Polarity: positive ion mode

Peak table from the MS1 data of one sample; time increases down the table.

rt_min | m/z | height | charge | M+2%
14.70 | 522.465 | 2.2e1 | - | -
14.70 | 601.384 | 2.1e1 | - | -
14.70 | 482.446 | 1.7e1 | - | -
14.70 | 300.970 | 1.6e1 | - | -
14.71 | 1023.377 | 3.3e1 | - | -
14.71 | 284.899 | 2.4e1 | - | -
14.71 | 593.545 | 1.3e1 | - | -
14.72 | 989.450 | 3.0e1 | - | -
14.72 | 594.544 | 1.8e1 | - | -
14.73 | 312.249 | 3.1e1 | - | -
14.73 | 457.207 | 1.5e1 | - | -
14.74 | 646.588 | 1.5e1 | - | -
14.75 | 302.970 | 4.5e1 | - | -
14.75 | 599.360 | 2.0e1 | - | -
14.75 | 1025.384 | 1.6e1 | - | -
14.75 | 688.084 | 1.4e1 | - | -
14.76 | 726.431 | 5.7e1 | - | -
14.76 | 673.379 | 3.9e1 | - | -
14.76 | 144.986 | 2.4e1 | - | -
14.76 | 536.469 | 2.3e1 | - | -
14.76 | 468.252 | 3.1e1 | - | -
14.76 | 592.543 | 2.7e1 | - | -
14.76 | 610.573 | 1.8e1 | - | -
14.76 | 640.070 | 1.6e1 | - | -
14.76 | 684.088 | 1.4e1 | 2 | -
14.77 | 743.379 | 4.4e1 | - | -
14.77 | 186.980 | 3.0e1 | - | -
14.77 | 625.274 | 2.9e1 | - | -
14.77 | 145.958 | 2.8e1 | - | -
14.77 | 576.511 | 2.7e1 | - | -
14.77 | 642.076 | 1.6e1 | - | -
14.78 | 508.241 | 4.4e1 | - | -
14.78 | 508.461 | 2.7e1 | - | -
14.78 | 674.382 | 2.6e1 | - | -
14.78 | 606.556 | 2.3e1 | - | -
14.78 | 620.574 | 2.2e1 | - | -
14.79 | 506.220 | 6.2e1 | - | -
14.79 | 113.019 | 3.3e1 | - | -
14.79 | 564.505 | 2.2e1 | - | -
14.79 | 433.198 | 1.9e1 | - | -
14.79 | 117.961 | 1.4e1 | - | -
14.79 | 101.515 | 1.4e1 | - | -
14.80 | 543.169 | 5.2e1 | - | -
14.80 | 354.319 | 3.4e1 | - | -
14.80 | 482.442 | 3.0e1 | - | -
14.81 | 868.489 | 2.3e1 | - | -
14.81 | 685.093 | 2.2e1 | - | -
14.81 | 527.389 | 1.6e1 | - | -
14.82 | 552.517 | 2.9e1 | - | -
14.82 | 691.401 | 2.8e1 | - | -
14.82 | 454.205 | 2.7e1 | - | -
14.82 | 538.168 | 2.5e1 | - | -
14.82 | 580.548 | 2.3e1 | - | -
14.82 | 633.376 | 2.1e1 | - | -
14.82 | 582.569 | 1.9e1 | - | -
14.82 | 634.577 | 1.8e1 | - | -
14.83 | 506.436 | 3.5e1 | - | -
14.83 | 562.489 | 1.9e1 | - | -
14.83 | 417.214 | 1.8e1 | - | -
14.83 | 313.894 | 1.8e1 | - | -
14.83 | 512.193 | 1.7e1 | - | -
14.83 | 138.981 | 1.5e1 | - | -
14.83 | 565.521 | 1.4e1 | - | -
14.84 | 494.447 | 2.8e1 | - | -
14.84 | 241.880 | 1.8e1 | - | -
14.84 | 518.435 | 1.7e1 | - | -
14.84 | 602.534 | 1.6e1 | - | -
14.84 | 684.077 | 1.5e1 | - | -
14.85 | 352.169 | 3.8e1 | - | -
14.86 | 314.262 | 6.3e1 | - | -
14.86 | 141.957 | 2.7e1 | - | -
14.86 | 452.388 | 2.0e1 | - | -
14.86 | 767.402 | 1.8e1 | - | -
14.87 | 302.966 | 5.8e1 | - | -
14.87 | 480.429 | 2.3e1 | - | -
14.87 | 535.464 | 1.9e1 | - | -
14.87 | 521.462 | 1.6e1 | - | -
14.87 | 600.375 | 5.3e1 | - | -
14.87 | 616.380 | 3.0e1 | - | -
14.87 | 687.077 | 1.9e1 | - | -
14.87 | 486.274 | 1.4e1 | - | -
14.87 | 614.527 | 1.3e1 | - | -
14.88 | 141.985 | 6.8e1 | - | -
14.88 | 608.572 | 3.0e1 | - | -
14.88 | 245.874 | 2.7e1 | - | -
14.88 | 482.435 | 2.7e1 | - | -
14.88 | 641.083 | 2.3e1 | - | -
14.88 | 526.489 | 2.0e1 | - | -
14.88 | 291.603 | 2.0e1 | - | -
14.88 | 532.459 | 1.8e1 | - | -
14.88 | 682.086 | 1.7e1 | - | -
14.89 | 143.962 | 7.5e1 | - | -
14.89 | 468.252 | 2.4e1 | - | -
14.89 | 494.782 | 1.7e1 | - | -
14.89 | 498.465 | 1.5e1 | - | -
14.89 | 991.470 | 1.5e1 | - | -
14.90 | 578.516 | 3.3e1 | - | -
14.90 | 245.877 | 2.9e1 | - | -
14.90 | 582.558 | 2.1e1 | - | -
14.90 | 1025.378 | 1.8e1 | - | -
14.91 | 590.516 | 2.8e1 | - | -
14.91 | 967.478 | 2.0e1 | - | -
14.91 | 497.463 | 1.6e1 | - | -
14.92 | 599.363 | 4.4e1 | - | -
14.92 | 510.473 | 2.5e1 | - | -
14.92 | 602.520 | 2.4e1 | - | -
14.93 | 311.244 | 3.7e1 | - | -
14.93 | 284.903 | 3.4e1 | - | -
14.93 | 546.462 | 2.3e1 | - | -
14.93 | 586.491 | 1.8e1 | - | -
14.93 | 592.536 | 3.5e1 | - | -
14.93 | 524.489 | 3.0e1 | - | -
14.93 | 620.574 | 2.2e1 | - | -
14.94 | 542.171 | 3.9e1 | - | -
14.94 | 574.493 | 2.2e1 | - | -
14.94 | 687.096 | 1.8e1 | - | -
14.94 | 572.487 | 1.7e1 | - | -
14.95 | 141.986 | 6.3e1 | - | -
14.95 | 496.459 | 3.4e1 | - | -
14.95 | 145.955 | 3.4e1 | - | -
14.95 | 593.549 | 1.4e1 | - | -
14.96 | 467.248 | 6.1e1 | - | -
14.96 | 485.259 | 5.3e1 | - | -
14.96 | 520.456 | 3.4e1 | - | -
14.96 | 518.443 | 2.4e1 | - | -
14.97 | 543.169 | 5.0e1 | - | -
14.97 | 241.876 | 2.9e1 | - | -
14.97 | 566.530 | 2.4e1 | - | -
14.97 | 565.513 | 1.7e1 | - | -
14.97 | 650.599 | 1.7e1 | - | -
14.97 | 470.454 | 1.6e1 | - | -
14.98 | 532.450 | 2.6e1 | - | -
14.98 | 523.472 | 2.5e1 | - | -
14.98 | 648.598 | 2.1e1 | - | -
14.98 | 399.369 | 1.7e1 | - | -
14.98 | 663.601 | 1.3e1 | - | -
14.98 | 548.480 | 3.1e1 | - | -
14.99 | 482.430 | 2.8e1 | - | -
14.99 | 618.562 | 2.6e1 | - | -
14.99 | 969.507 | 1.5e1 | - | -
14.99 | 733.397 | 1.3e1 | - | -
15.00 | 335.154 | 6.6e1 | - | -
15.00 | 522.466 | 3.5e1 | - | -
15.00 | 494.430 | 3.3e1 | - | -
15.00 | 437.251 | 2.0e1 | - | -
15.00 | 453.755 | 1.8e1 | - | -
15.00 | 239.233 | 1.3e1 | - | -
15.01 | 336.315 | 6.9e1 | - | -
15.01 | 713.420 | 4.1e1 | - | -
15.01 | 284.907 | 3.5e1 | - | -
15.01 | 379.267 | 3.1e1 | - | -
15.01 | 245.223 | 2.6e1 | - | -
15.01 | 523.480 | 1.7e1 | - | -
15.01 | 676.626 | 1.7e1 | - | -
15.02 | 533.397 | 5.4e1 | - | -
15.02 | 110.024 | 3.5e1 | - | -
15.02 | 554.529 | 3.4e1 | - | -
15.02 | 546.459 | 3.0e1 | - | -
15.02 | 558.467 | 2.1e1 | - | -
15.02 | 621.559 | 1.8e1 | - | -
15.03 | 182.961 | 5.9e1 | - | -
15.03 | 543.162 | 3.9e1 | - | -
15.03 | 568.547 | 3.5e1 | - | -
15.03 | 540.514 | 3.0e1 | - | -
15.04 | 101.015 | 4.0e1 | - | -
15.04 | 590.522 | 3.0e1 | - | -
15.04 | 554.392 | 2.6e1 | - | -
15.04 | 506.218 | 2.2e1 | - | -
15.04 | 117.963 | 2.0e1 | - | -
15.04 | 658.568 | 1.9e1 | - | -
15.04 | 147.950 | 1.6e1 | - | -
15.04 | 577.501 | 1.6e1 | - | -
15.04 | 144.985 | 4.0e1 | - | -
15.04 | 976.493 | 3.8e1 | - | -
15.04 | 256.906 | 2.4e1 | - | -
15.04 | 639.094 | 2.2e1 | - | -
15.04 | 468.421 | 1.8e1 | - | -
15.04 | 927.164 | 1.3e1 | - | -
15.05 | 634.586 | 3.4e1 | - | -
15.05 | 580.550 | 3.1e1 | - | -
15.05 | 138.981 | 3.0e1 | - | -
15.05 | 616.388 | 2.3e1 | - | -
15.06 | 508.242 | 6.7e1 | - | -
15.06 | 510.466 | 3.7e1 | - | -
15.07 | 302.967 | 4.4e1 | - | -
15.07 | 485.271 | 4.0e1 | - | -
15.07 | 730.462 | 3.4e1 | - | -
15.07 | 540.170 | 2.2e1 | - | -
15.08 | 505.217 | 7.2e1 | - | -
15.08 | 737.429 | 3.5e1 | - | -
15.08 | 650.606 | 2.5e1 | - | -
15.08 | 313.895 | 2.4e1 | - | -
15.08 | 433.224 | 1.9e1 | - | -
15.08 | 182.191 | 1.4e1 | - | -
15.09 | 115.970 | 6.7e1 | - | -
15.09 | 508.455 | 4.2e1 | - | -
15.09 | 733.400 | 3.5e1 | - | -
15.09 | 560.480 | 2.8e1 | - | -
15.09 | 572.485 | 2.2e1 | - | -
15.09 | 494.779 | 1.9e1 | - | -
